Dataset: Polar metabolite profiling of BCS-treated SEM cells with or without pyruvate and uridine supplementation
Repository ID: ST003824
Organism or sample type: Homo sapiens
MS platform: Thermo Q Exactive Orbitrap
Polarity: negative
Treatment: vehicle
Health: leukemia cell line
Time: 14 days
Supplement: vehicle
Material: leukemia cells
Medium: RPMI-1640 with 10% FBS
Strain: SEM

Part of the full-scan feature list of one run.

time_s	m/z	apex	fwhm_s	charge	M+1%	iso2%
1034	110.025	3.1e5	33	-	-	-
1034	99.009	3.1e5	61	1	5	-
1034	112.988	1.3e5	16	-	-	-
1038	154.960	6.7e4	101	-	-	-
1040	91.022	1.3e6	14	-	-	-
1040	121.029	6.0e5	12	-	-	-
1040	172.970	9.4e4	126	-	-	-
1045	254.919	7.9e4	91	-	-	-
1049	204.913	9.1e4	68	-	-	-
1051	94.993	2.1e5	117	-	-	-
1051	112.988	1.2e5	8	-	-	-
1052	121.029	6.5e5	75	-	-	-
1052	244.906	7.5e4	30	-	-	-
1055	310.878	6.5e4	18	-	-	-
1055	110.025	3.0e5	41	-	-	-
1060	350.975	7.7e4	26	-	-	-
1062	80.965	3.4e5	113	-	-	-
1063	438.929	2.2e5	10	-	-	-
1063	260.952	1.5e5	12	-	-	-
1063	227.966	1.5e5	7	-	-	-
1063	137.036	9.0e4	313	-	-	-
1063	372.957	8.1e4	9	-	-	-
1063	259.984	6.3e4	26	-	-	-
1065	124.001	1.5e5	6	-	-	-
1065	754.422	1.0e5	6	-	-	-
1066	99.009	3.0e5	54	-	-	-
1066	416.946	8.5e4	12	-	-	-
1066	123.003	7.7e4	7	-	-	-
1066	102.990	7.0e4	7	-	-	-
1066	356.885	6.8e4	6	-	-	-
1066	384.875	6.7e4	4	-	-	-
1068	188.930	1.8e5	7	-	-	-
1068	162.904	1.5e5	9	-	-	-
1068	122.963	1.3e5	6	-	-	-
1068	200.957	1.2e5	12	-	-	-
1068	315.401	1.2e5	3	-	-	-
1068	146.987	1.1e5	6	-	-	-
1068	269.248	8.6e4	6	-	-	-
1069	162.951	3.3e5	28	-	-	-
1069	163.994	1.1e5	22	-	-	-
1069	96.977	1.1e5	323	-	-	-
1069	456.894	7.6e4	4	-	-	-
1069	392.938	6.2e4	6	-	-	-
1070	694.804	1.4e5	4	-	-	-
1070	297.914	9.6e4	6	-	-	-
1070	79.865	2.3e5	13	-	-	-
1070	122.972	2.0e5	7	-	-	-
1070	229.024	1.9e5	11	-	-	-
1070	266.929	1.8e5	8	-	-	-
1070	694.760	1.6e5	4	-	-	-
1070	138.999	1.3e5	31	-	-	-
1070	205.974	1.2e5	6	-	-	-
1070	313.917	1.2e5	13	-	-	-
1070	402.373	1.1e5	12	-	-	-
1070	349.389	8.7e4	16	-	-	-
1072	228.950	1.2e5	32	-	-	-
1072	555.809	1.0e5	12	-	-	-
1072	564.792	8.5e4	16	-	-	-
1072	80.012	1.4e6	37	-	-	-
1072	180.926	6.4e5	32	-	-	-
1072	270.928	2.7e5	22	-	-	-
1072	803.073	2.7e5	7	-	-	-
1072	134.973	2.7e5	28	-	-	-
1072	294.921	2.6e5	9	-	-	-
1072	248.895	2.6e5	16	-	-	-
1072	103.413	2.0e5	6	-	-	-
1072	388.887	1.6e5	12	-	-	-
1072	123.003	1.5e5	22	-	-	-
1072	311.938	1.4e5	19	-	-	-
1072	257.921	1.2e5	10	-	-	-
1072	378.886	1.1e5	19	-	-	-
1072	93.861	1.1e5	10	-	-	-
1072	417.862	9.9e4	7	-	-	-
1072	72.534	7.2e4	7	-	-	-
1072	365.993	7.2e4	9	-	-	-
1072	527.830	6.6e4	7	-	-	-
1073	288.887	2.2e5	18	-	-	-
1073	256.926	1.2e6	26	-	-	-
1073	190.955	9.4e5	34	-	-	-
1073	362.891	9.3e5	26	-	-	-
1073	754.087	7.1e5	20	-	-	-
1073	547.827	6.2e5	22	-	-	-
1073	352.862	4.9e5	24	-	-	-
1073	508.836	4.6e5	23	-	-	-
1073	458.827	3.2e5	21	-	-	-
1073	343.897	2.8e5	23	-	-	-
1073	567.831	2.7e5	19	-	-	-
1073	825.396	2.4e5	16	-	-	-
1073	683.778	2.3e5	13	-	-	-
1073	498.819	2.1e5	15	-	-	-
1073	220.919	1.8e5	9	-	-	-
1073	641.778	1.5e5	13	-	-	-
1073	896.041	1.4e5	9	-	-	-
1073	85.752	1.3e5	7	-	-	-
1073	984.179	1.1e5	9	-	-	-
1073	230.947	1.1e5	6	-	-	-
1073	768.084	1.1e5	6	-	-	-
1073	84.991	9.7e4	13	-	-	-
1073	523.865	8.3e4	13	-	-	-
1073	386.881	8.1e4	8	-	-	-
1073	87.973	8.1e4	12	-	-	-
1073	282.940	7.0e4	5	-	-	-
1075	277.925	5.9e5	25	-	-	-
1075	838.062	9.1e5	18	-	-	-
1075	246.898	7.2e5	25	-	-	-
1075	633.296	6.8e5	18	-	-	-
1075	732.094	6.2e5	23	-	-	-
1075	286.890	5.9e5	24	-	-	-
1075	613.301	5.7e5	19	-	-	-
1075	480.852	5.3e5	20	-	-	-
1075	392.855	4.7e5	19	-	-	-
1075	171.960	4.1e5	26	-	-	-
1075	898.210	3.6e5	19	2	65	-
1075	673.799	3.6e5	13	-	-	-
1075	932.698	3.4e5	16	-	-	-
1075	244.963	3.1e5	19	-	-	-
1075	706.783	2.8e5	16	-	-	-
1075	188.930	2.7e5	23	-	-	-
1075	182.989	2.6e5	31	-	-	-
1075	931.194	2.6e5	18	-	-	-
1075	620.815	2.6e5	18	-	-	-
1075	176.976	2.3e5	29	-	-	-
1075	182.923	2.1e5	29	-	-	-
1075	720.769	2.1e5	20	-	-	-
1075	228.838	2.1e5	9	-	-	-
1075	140.934	1.9e5	18	-	-	-
1075	246.942	1.9e5	10	-	-	-
1075	574.821	1.8e5	18	-	-	-
1075	70.312	1.8e5	15	-	-	-
1075	82.087	1.7e5	7	-	-	-
1075	363.886	1.5e5	7	-	-	-
1075	116.962	1.4e5	6	-	-	-
1075	87.974	1.1e5	10	-	-	-
1075	399.883	7.4e4	6	-	-	-
1076	588.836	4.6e5	24	-	-	-
1076	441.864	1.1e6	25	-	-	-
1076	789.408	1.1e6	16	-	-	-
1076	296.920	9.6e5	27	-	-	-
1076	666.282	8.7e5	15	2	60	-
1076	950.692	7.5e5	20	-	-	-
1076	719.265	7.1e5	19	-	-	-
1076	402.884	7.0e5	28	-	-	-
1076	860.052	7.0e5	19	-	-	-
1076	522.863	7.0e5	23	-	-	-
1076	484.850	6.0e5	23	-	-	-
1076	683.443	5.6e5	19	-	-	-
1076	91.639	5.2e5	22	-	-	-
1076	826.733	4.8e5	22	-	-	-
1076	825.063	3.5e5	18	-	-	-
1076	454.351	3.3e5	10	2	34	-
1076	79.865	3.1e5	9	-	-	-
1076	789.742	2.9e5	12	-	-	-
1076	91.638	1.9e5	22	-	-	-
1076	790.076	1.7e5	19	-	-	-
1076	76.200	1.6e5	13	-	-	-
1076	100.001	1.4e5	25	-	-	-
1076	400.658	1.2e5	6	-	-	-
1076	489.853	1.1e5	12	-	-	-
1076	590.815	1.1e5	4	-	-	-
1076	375.870	7.4e4	10	-	-	-
1077	482.871	1.2e6	26	-	-	-
1077	613.802	1.2e6	22	1	37	-
1077	560.317	6.3e5	18	-	-	-
1077	442.865	6.1e5	25	-	-	-
1077	294.938	1.9e5	28	-	-	-
1077	294.931	1.5e5	29	-	-	-
1078	908.710	1.4e6	20	1	16	-
1078	864.723	1.1e6	20	1	19	-
1078	802.740	9.9e5	19	-	-	-
1078	82.975	9.6e5	29	-	-	-
1078	792.245	8.1e5	18	2	55	-
1078	983.677	7.3e5	15	-	-	-
1078	970.688	6.4e5	20	-	-	-
1078	686.280	6.4e5	18	2	87	-
1078	825.230	5.8e5	20	-	-	-
1078	845.229	4.8e5	18	2	85	-
1078	878.214	4.7e5	16	-	-	-
1078	759.766	4.0e5	20	-	-	-
1078	203.986	3.4e5	29	-	-	-
1078	156.955	2.5e5	26	-	-	-
1078	951.194	2.2e5	10	-	-	-
1078	692.785	2.0e5	19	-	-	-
1078	82.973	2.0e5	26	-	-	-
1078	185.976	1.7e5	34	-	-	-
1078	628.830	1.7e5	16	-	-	-
1078	832.743	1.5e5	13	-	-	-
1078	979.345	1.5e5	6	-	-	-
1078	699.776	1.1e5	19	-	-	-
1078	83.726	1.1e5	23	-	-	-
1078	460.824	9.8e4	16	-	-	-
1078	390.923	9.8e4	19	-	-	-
1078	449.861	9.7e4	23	-	-	-
1078	72.535	9.6e4	13	-	-	-
1078	614.304	8.6e4	16	-	-	-
1078	74.991	8.5e4	7	-	-	-
1079	402.873	9.2e5	23	-	-	-
1079	580.313	2.6e5	20	2	70	-
1079	400.923	2.2e5	25	-	-	-
1079	354.860	1.9e5	20	-	-	-
1079	242.947	1.8e5	4	-	-	-
1079	646.791	1.4e5	19	-	-	-
1079	377.910	1.4e5	28	-	-	-
1079	600.817	1.0e5	18	-	-	-
1079	469.853	6.1e4	16	-	-	-
1079	96.988	1.4e6	35	-	-	-
1079	825.732	1.2e6	22	-	-	-
1079	739.261	7.4e5	20	2	60	-
1079	772.249	6.7e5	18	2	61	-
1079	767.417	6.5e5	18	-	-	-
1079	560.818	5.1e5	16	-	-	-
1079	895.373	4.8e5	19	-	-	-
1079	653.797	4.7e5	18	-	-	-
1079	295.405	4.5e5	17	-	-	-
1079	548.828	3.8e5	22	-	-	-
1079	400.846	3.7e5	20	-	-	-
1079	334.875	3.6e5	26	-	-	-
1079	99.006	3.4e5	28	-	-	-
1079	752.759	2.2e5	9	-	-	-
1079	840.762	1.6e5	15	-	-	-
1079	168.962	1.6e5	29	-	-	-
1079	483.874	1.4e5	17	-	-	-
1079	161.976	1.2e5	9	-	-	-
1079	73.727	1.1e5	28	-	-	-
1079	412.886	9.2e4	22	-	-	-
1079	509.841	6.2e4	10	-	-	-
1080	334.854	1.9e5	26	-	-	-
1080	228.908	1.7e5	27	-	-	-
1080	634.299	7.0e4	9	-	-	-
1081	314.900	1.4e6	20	-	-	-
1081	144.975	1.2e6	21	-	-	-
1081	526.828	1.1e6	16	1	16	-
1081	164.978	9.7e5	32	-	-	-
1081	269.958	5.1e5	26	-	-	-
1081	633.797	4.4e5	16	-	-	-
1081	944.026	3.8e5	16	-	-	-
1081	696.774	2.7e5	18	-	-	-
1081	812.748	2.4e5	19	-	-	-
1081	654.792	2.4e5	19	-	-	-
1081	163.015	2.3e5	23	-	-	-
1081	70.313	1.6e5	10	-	-	-
1081	84.991	1.4e5	12	-	-	-
1081	527.329	1.4e5	18	-	-	-
1081	661.776	1.3e5	12	-	-	-
1081	697.108	1.2e5	6	-	-	-
1081	284.958	1.2e5	15	-	-	-
1081	315.402	1.1e5	10	-	-	-
1081	100.219	1.1e5	25	-	-	-
1081	74.962	8.4e4	6	-	-	-
1082	228.913	1.6e5	25	-	-	-
1082	272.921	1.1e6	16	-	-	-
1082	719.767	8.3e5	20	-	-	-
1082	873.383	6.1e5	20	-	-	-
1082	162.966	4.7e5	28	-	-	-
1082	228.941	4.6e5	28	-	-	-
1082	269.928	4.6e5	25	-	-	-
1082	966.017	3.5e5	12	-	-	-
1082	779.763	2.7e5	16	-	-	-
1082	878.715	2.7e5	18	-	-	-
1082	417.902	1.8e5	20	-	-	-
1082	394.852	1.7e5	22	-	-	-
1082	76.200	1.6e5	9	-	-	-
1082	271.945	1.6e5	26	-	-	-
1082	732.428	1.5e5	10	-	-	-
1082	293.919	1.1e5	15	-	-	-
1082	334.734	1.1e5	26	-	-	-
1082	155.000	9.5e4	7	-	-	-
1083	468.855	4.8e5	25	-	-	-
1083	440.911	9.9e4	9	-	-	-
1084	296.908	8.8e5	25	-	-	-
1084	726.779	3.7e5	18	-	-	-
1084	150.962	3.0e5	35	-	-	-
1084	228.947	1.8e5	10	-	-	-
1084	866.726	1.7e5	10	-	-	-
1084	895.707	1.7e5	4	-	-	-
1084	162.969	1.6e5	12	-	-	-
1084	102.990	1.4e5	18	-	-	-
1084	82.087	1.4e5	6	-	-	-
1084	403.878	1.2e5	25	-	-	-
1084	315.901	9.9e4	6	-	-	-
1084	71.012	9.7e4	7	-	-	-
1084	375.922	8.8e4	23	-	-	-
1084	335.398	7.3e4	6	-	-	-
1084	481.887	6.8e4	12	-	-	-
1084	399.883	6.8e4	7	-	-	-
1085	648.120	9.8e4	4	-	-	-
1085	144.975	1.3e6	13	-	-	-
1085	202.953	1.3e6	29	-	-	-
1085	408.884	3.8e5	6	-	-	-
1085	165.973	2.2e5	22	-	-	-
1085	229.022	1.9e5	12	-	-	-
1085	803.073	1.3e5	7	-	-	-
1085	773.252	1.3e5	6	-	-	-
1085	684.112	1.1e5	9	-	-	-
1085	137.035	8.9e4	6	-	-	-
1085	205.160	7.9e4	6	-	-	-
1085	523.865	6.3e4	6	-	-	-
1086	309.951	3.5e5	26	-	-	-
1086	372.894	1.3e5	30	-	-	-
1086	661.450	6.9e4	8	-	-	-
1087	124.972	3.4e5	32	-	-	-
1087	124.001	2.9e5	23	-	-	-
1087	294.921	2.7e5	7	-	-	-
1087	228.839	2.0e5	7	-	-	-
1087	237.932	1.6e5	6	-	-	-
1087	335.057	1.0e5	25	-	-	-
1087	136.983	9.9e4	15	-	-	-
1087	400.653	9.1e4	7	-	-	-
1087	191.950	8.3e4	7	-	-	-
1088	386.881	7.0e4	10	-	-	-
1088	123.971	4.2e5	32	-	-	-
1088	188.932	2.2e5	16	-	-	-
1088	188.870	1.2e5	12	-	-	-
1088	417.861	9.4e4	6	-	-	-
1088	313.917	7.5e4	6	-	-	-
1090	838.396	1.9e5	15	-	-	-
1090	478.857	1.0e5	16	-	-	-
1090	230.947	9.7e4	11	-	-	-
1090	220.918	6.5e4	7	-	-	-
1091	101.989	1.5e5	29	-	-	-
1091	966.017	1.5e5	6	-	-	-
1091	306.922	1.2e5	40	-	-	-
1091	139.001	7.2e4	13	-	-	-
1091	384.876	6.5e4	9	-	-	-
1092	172.958	3.1e5	18	-	-	-
1092	825.062	1.4e5	4	-	-	-
1092	229.025	9.6e4	9	-	-	-
1092	140.934	9.1e4	9	-	-	-
1094	228.916	1.1e5	6	-	-	-
1095	127.003	9.6e4	9	-	-	-
1095	246.930	8.2e4	13	-	-	-
1097	567.801	1.5e5	9	1	14	-
1097	640.782	1.3e5	9	1	29	-
1097	693.765	1.2e5	8	-	-	-
1097	799.730	9.9e4	9	-	-	-
1097	905.694	9.4e4	7	-	-	-
1097	162.970	6.8e4	12	-	-	-
1098	355.873	3.6e5	9	1	10	-
1098	620.785	1.2e5	9	-	-	-
1098	408.855	4.7e5	9	1	14	-
1098	562.800	3.0e5	10	1	10	-
1098	375.869	3.0e5	9	-	-	-
1098	840.705	2.7e5	9	-	-	-
1098	946.670	1.8e5	9	-	-	-
1098	726.750	1.7e5	7	-	-	-
1098	746.746	1.4e5	9	-	-	-
1098	779.734	1.3e5	10	-	-	-
1098	668.764	1.1e5	9	-	-	-
1098	832.714	1.1e5	7	-	-	-
1098	122.963	1.0e5	6	-	-	-
1098	200.957	9.9e4	19	-	-	-
1098	843.385	7.7e4	6	-	-	-
1098	461.837	6.8e4	9	-	-	-
1100	456.834	8.6e5	11	-	-	-
1100	522.805	4.8e5	10	1	8	8
1100	734.737	2.6e5	9	-	-	-
1100	673.769	1.7e5	9	1	20	-
1100	681.757	8.5e4	6	-	-	-
1100	754.736	8.3e4	6	-	-	-
1100	587.798	6.6e4	7	-	-	-
1101	628.773	3.5e5	10	1	14	10
1101	648.769	7.8e4	6	1	29	-
1101	595.785	6.6e4	5	1	15	-
1101	856.679	1.5e5	8	-	-	-
1101	286.916	1.4e5	8	-	-	-
1101	363.860	1.2e5	6	-	-	-
1101	288.895	8.7e4	12	-	-	-
1101	112.988	7.9e4	34	-	-	-
1101	603.772	6.9e4	6	-	-	-
1101	432.873	6.7e4	11	-	-	-
1101	272.900	6.5e4	11	-	-	-
1101	795.707	6.5e4	6	-	-	-
1101	477.811	6.4e4	6	-	-	-
1101	134.985	5.9e4	14	-	-	-
1103	326.909	1.3e5	9	-	-	-
1103	383.856	8.2e4	8	-	-	-
1103	689.743	6.7e4	5	-	-	-
1103	750.714	1.5e5	6	-	-	-
1103	644.747	1.5e5	8	-	-	-
1103	284.898	1.2e5	11	-	-	-
1103	352.868	1.1e5	9	-	-	-
1103	392.881	9.6e4	11	-	-	-
1103	220.944	8.9e4	15	-	-	-
1103	962.644	6.9e4	8	-	-	-
1103	575.788	6.6e4	6	-	-	-
1103	636.760	6.5e4	5	-	-	-
1104	472.808	3.5e5	9	1	5	14
1104	432.816	7.0e5	8	-	-	-
1104	538.779	2.6e5	8	1	6	17
1104	578.773	1.5e5	8	-	-	-
1104	424.829	1.3e5	6	1	14	-
1104	180.932	1.3e5	11	-	-	-
1104	434.813	7.9e4	8	-	-	-
1104	766.687	7.5e4	6	-	-	-
1104	872.653	7.1e4	6	-	-	-
1106	366.844	7.7e5	9	1	4	-
1106	660.720	1.0e5	6	1	20	-
1106	554.755	1.8e5	8	1	11	18
1106	782.661	1.1e5	6	-	-	-
1106	180.952	1.1e5	15	-	-	-
1106	594.748	8.1e4	8	-	-	-
